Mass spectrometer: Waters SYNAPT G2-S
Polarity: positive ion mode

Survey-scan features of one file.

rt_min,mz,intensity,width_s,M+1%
3.78,235.128,2.4e3,4,-
3.78,241.234,1.8e3,23,-
3.78,327.200,1.6e3,192,-
3.78,823.331,1.3e3,16,-
3.78,476.304,1.1e3,165,-
3.78,182.190,1.1e3,51,-
3.78,480.177,1.0e3,4,-
3.78,416.370,8.5e2,19,-
3.78,269.266,8.3e2,7,-
3.78,992.736,7.6e2,11,-
3.78,178.122,7.4e2,9,-
3.80,128.071,9.2e3,8,-
3.80,130.123,8.7e3,6,-
3.80,143.154,3.4e3,7,-
3.80,100.076,2.0e3,8,-
3.80,498.189,1.6e3,7,-
3.80,249.144,1.6e3,10,-
3.80,236.997,1.4e3,4,-
3.80,231.169,1.2e3,6,-
3.80,601.330,1.1e3,5,-
3.80,239.148,7.7e2,4,-
3.80,585.284,7.0e2,29,-
3.81,312.979,8.2e3,4,-
3.81,215.015,7.2e3,5,-
3.81,328.956,5.5e3,4,-
3.81,318.200,5.5e3,4,-
3.81,350.936,3.7e3,4,-
3.81,136.931,3.3e3,11,-
3.81,531.138,3.2e3,5,-
3.81,275.023,2.9e3,4,-
3.81,252.970,2.7e3,6,-
3.81,142.035,2.6e3,5,-
3.81,177.958,2.5e3,14,-
3.81,268.945,2.3e3,6,-
3.81,316.905,2.3e3,9,-
3.81,154.941,2.2e3,6,-
3.81,323.143,2.0e3,6,-
3.81,179.990,1.9e3,5,-
3.81,161.980,1.7e3,6,-
3.81,321.252,1.5e3,38,-
3.81,124.024,1.5e3,6,-
3.81,371.225,1.4e3,31,-
3.81,172.952,1.3e3,7,-
3.81,218.930,1.1e3,5,-
3.81,471.217,1.1e3,5,-
3.81,835.233,1.0e3,17,-
3.81,950.445,9.9e2,10,-
3.81,762.213,9.9e2,14,-
3.81,134.996,9.6e2,4,-
3.81,430.154,9.1e2,4,-
3.83,289.149,5.3e3,8,-
3.83,317.216,3.8e3,4,-
3.83,298.174,3.3e3,5,-
3.83,690.239,3.0e3,4,-
3.83,708.249,2.7e3,4,-
3.83,367.140,2.5e3,4,-
3.83,766.301,1.9e3,4,-
3.83,923.418,1.7e3,23,-
3.83,713.211,1.6e3,13,-
3.83,276.190,1.5e3,4,-
3.83,195.967,1.4e3,7,-
3.83,412.189,1.2e3,10,-
3.83,402.406,8.2e2,28,-
3.83,400.207,7.4e2,8,-
3.85,335.133,7.7e3,4,-
3.85,689.193,5.0e3,4,-
3.85,691.238,4.0e3,6,-
3.85,235.164,3.6e3,6,-
3.85,1167.494,3.2e3,4,-
3.85,288.191,2.0e3,5,-
3.85,224.138,1.9e3,7,-
3.85,455.114,8.3e2,5,-
3.85,332.982,6.4e2,12,-
3.87,442.103,6.2e3,4,-
3.87,627.099,5.5e3,4,-
3.87,611.125,3.0e3,4,-
3.87,147.112,2.0e3,4,-
3.87,245.076,1.9e3,6,-
3.87,246.180,1.7e3,4,-
3.87,295.164,1.6e3,4,-
3.87,419.313,9.1e2,72,-
3.87,668.614,8.5e2,13,-
3.87,269.185,7.8e2,8,-
3.87,259.281,7.3e2,15,-
3.88,726.829,4.2e3,4,74
3.88,246.133,3.9e3,4,-
3.88,292.156,3.8e3,4,-
3.88,337.170,3.5e3,6,-
3.88,347.119,2.6e3,5,-
3.88,255.132,2.5e3,4,-
3.88,242.160,2.4e3,4,-
3.88,331.145,2.2e3,4,-
3.88,827.236,2.1e3,6,-
3.88,1119.333,1.3e3,22,-
3.88,110.060,1.3e3,8,-
3.88,466.232,7.7e2,4,-
3.88,468.386,7.5e2,33,-
3.88,804.482,7.0e2,12,-
3.88,461.149,6.7e2,8,-
3.90,191.138,8.7e3,6,-
